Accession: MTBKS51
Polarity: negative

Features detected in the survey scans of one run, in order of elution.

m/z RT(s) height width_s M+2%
300.867 563 4.1e0 4 -
137.005 563 3.4e1 8 -
221.154 564 2.7e1 5 -
405.264 564 1.2e1 7 -
129.868 564 7.1e0 5 -
122.895 564 7.1e0 6 -
189.854 564 6.1e0 3 -
229.015 564 5.1e0 3 -
113.920 564 5.1e0 4 -
174.873 565 1.2e1 4 -
339.198 565 1.6e1 7 -
141.868 565 1.2e1 8 -
160.929 565 4.1e0 3 -
130.900 565 3.0e0 6 -
102.947 566 2.5e1 21 -
162.841 566 1.7e1 14 -
135.900 566 6.2e0 6 -
352.864 566 4.1e0 2 -
117.928 567 2.3e1 12 -
103.920 567 1.3e1 8 -
174.831 567 7.1e0 4 -
293.173 568 3.0e1 8 -
221.148 568 1.9e1 8 -
100.930 568 2.7e1 34 -
159.863 568 1.1e1 6 -
262.857 569 8.1e0 5 -
160.838 569 2.2e1 4 -
163.870 569 7.1e0 2 -
168.985 570 1.4e1 6 -
178.976 570 8.1e0 5 -
1115.304 570 3.0e0 4 -
157.865 570 9.1e0 4 -
168.869 570 2.0e0 4 -
134.987 571 1.7e1 7 -
197.808 571 1.6e1 2 -
165.896 571 8.1e0 5 -
659.582 571 2.0e0 7 -
125.872 571 4.0e1 32 -
101.939 571 8.0e0 6 -
177.846 571 6.1e0 4 -
119.907 571 3.0e0 3 -
113.928 571 3.0e0 4 -
206.969 572 2.2e1 9 -
168.830 572 1.1e1 6 -
126.933 572 5.1e0 5 -
104.919 572 4.1e0 5 -
206.895 572 3.0e0 3 -
144.920 572 1.3e1 6 -
378.773 572 5.1e0 4 -
137.008 573 3.7e1 7 -
174.872 573 1.1e1 9 -
123.900 573 7.1e0 4 -
368.968 573 3.7e1 6 -
125.926 573 1.3e1 6 -
128.874 573 5.1e0 5 -
103.921 574 1.6e1 6 -
190.872 574 6.1e0 3 -
170.835 574 9.3e0 4 -
112.984 574 6.1e0 5 -
141.865 575 1.1e1 7 -
141.870 575 8.9e0 6 -
123.897 576 5.5e0 8 -
334.799 576 3.0e0 4 -
203.850 576 3.0e0 5 -
368.974 577 2.3e1 3 -
215.873 577 5.1e0 4 -
190.929 577 5.1e0 5 -
118.934 578 1.3e1 3 -
173.865 578 1.2e1 3 -
187.845 578 8.6e0 4 -
118.993 578 8.5e0 11 -
175.873 578 6.1e0 4 -
137.006 579 3.9e1 20 -
112.980 579 7.6e0 4 -
162.984 580 1.4e1 5 -
125.931 580 1.4e1 6 -
189.860 580 8.1e0 5 -
146.934 580 1.1e1 4 -
174.829 580 1.0e1 6 -
207.836 580 1.0e1 8 -
216.855 580 7.1e0 5 -
225.891 580 5.1e0 3 -
126.931 580 4.7e0 5 -
118.022 580 3.0e0 4 -
137.904 580 3.0e0 5 -
127.867 581 2.5e1 9 -
218.974 581 4.1e0 5 -
1917.862 581 2.0e0 3 -
141.866 581 7.1e0 6 -
143.984 581 4.1e0 9 -
115.921 582 3.9e1 7 -
368.966 582 2.8e1 7 -
160.839 582 1.9e1 5 -
315.783 582 2.0e0 4 -
172.828 583 1.2e1 3 -
406.258 583 5.1e0 4 -
168.827 583 6.1e0 4 -
165.900 583 2.0e0 4 -
102.949 584 3.1e1 15 -
125.930 584 1.1e1 3 -
272.781 584 6.1e0 4 -
919.421 584 2.0e0 3 -
197.803 585 1.9e1 4 -
146.938 585 1.5e1 6 -
114.938 585 1.1e1 7 -
174.867 585 9.1e0 4 -
104.927 585 5.1e0 5 -
145.934 586 1.3e1 3 -
218.867 586 1.0e1 9 -
135.896 586 1.0e1 4 -
187.978 586 9.1e0 6 -
405.248 586 1.0e1 3 -
103.919 587 1.7e1 3 -
511.671 587 2.0e0 4 -
162.837 588 2.3e1 7 -
112.986 588 9.1e0 4 -
137.904 588 3.0e0 4 -
162.984 589 1.1e1 4 -
141.924 589 3.0e0 6 -
134.894 589 2.3e1 9 -
199.798 589 9.1e0 4 -
179.840 589 9.1e0 6 -
172.827 589 8.8e0 6 -
187.850 589 5.1e0 4 -
189.858 590 1.2e1 2 -
145.929 590 1.0e1 7 -
180.876 590 9.4e0 3 -
469.762 590 7.7e0 3 -
843.476 591 2.0e0 5 -
168.832 591 1.3e1 4 -
171.925 591 3.0e0 4 -
127.870 592 2.0e1 5 -
159.884 592 7.1e0 6 -
368.976 592 1.5e1 4 -
207.832 593 1.3e1 4 -
112.989 593 6.9e0 4 -
122.894 593 6.8e0 5 -
101.930 593 8.4e0 4 -
190.874 593 3.0e0 3 -
173.863 594 8.8e0 3 -
265.147 594 6.8e0 8 -
119.910 594 4.1e0 2 -
136.884 595 1.2e1 4 -
141.867 596 1.3e1 4 -
134.993 596 6.5e0 4 -
127.867 596 1.9e1 6 -
206.967 596 1.7e1 4 -
153.872 596 1.1e1 2 -
218.865 596 8.8e0 3 -
129.873 597 1.1e1 3 -
207.924 597 2.0e0 4 -
179.926 597 2.0e0 4 -
160.840 597 2.1e1 10 -
187.847 597 1.2e1 6 -
262.859 597 1.0e1 6 -
485.269 597 1.0e1 4 -
118.993 597 7.1e0 7 -
172.861 597 7.1e0 4 -
531.267 597 5.1e0 5 -
137.901 598 4.1e0 3 -
162.836 598 1.9e1 7 -
145.928 598 1.0e1 6 -
187.978 598 8.1e0 6 -
243.798 599 5.1e0 4 -
180.888 599 5.1e0 4 -
160.842 599 2.4e1 4 -
162.982 599 1.1e1 2 -
1388.181 599 3.0e0 3 -
183.009 600 1.1e1 3 -
100.930 601 2.5e1 8 -
170.833 601 1.8e1 9 -
172.828 601 1.5e1 4 -
168.837 601 8.1e0 4 -
176.827 601 4.8e0 3 -
127.872 601 2.7e1 9 -
114.934 601 1.0e1 7 -
170.826 602 9.1e0 5 -
173.868 603 1.3e1 7 -
102.946 603 2.9e1 26 -
207.835 603 1.1e1 4 -
118.986 603 5.1e0 4 -
143.990 603 3.0e0 3 -
178.974 605 9.9e0 14 -
101.936 606 1.3e1 8 -
172.827 606 1.2e1 10 -
265.142 606 8.1e0 3 -
199.803 606 9.1e0 4 -
136.891 607 1.6e1 6 -
206.968 607 1.5e1 5 -
161.854 607 1.3e1 3 -
129.929 607 3.0e0 6 -
145.933 607 1.4e1 7 -
177.842 607 5.1e0 7 -
117.925 608 2.8e1 17 -
112.986 608 1.1e1 3 -
114.931 609 1.0e1 6 -
170.834 609 1.7e1 4 -
249.149 610 1.5e1 5 -
103.918 610 1.4e1 8 -
123.905 610 3.0e0 4 -
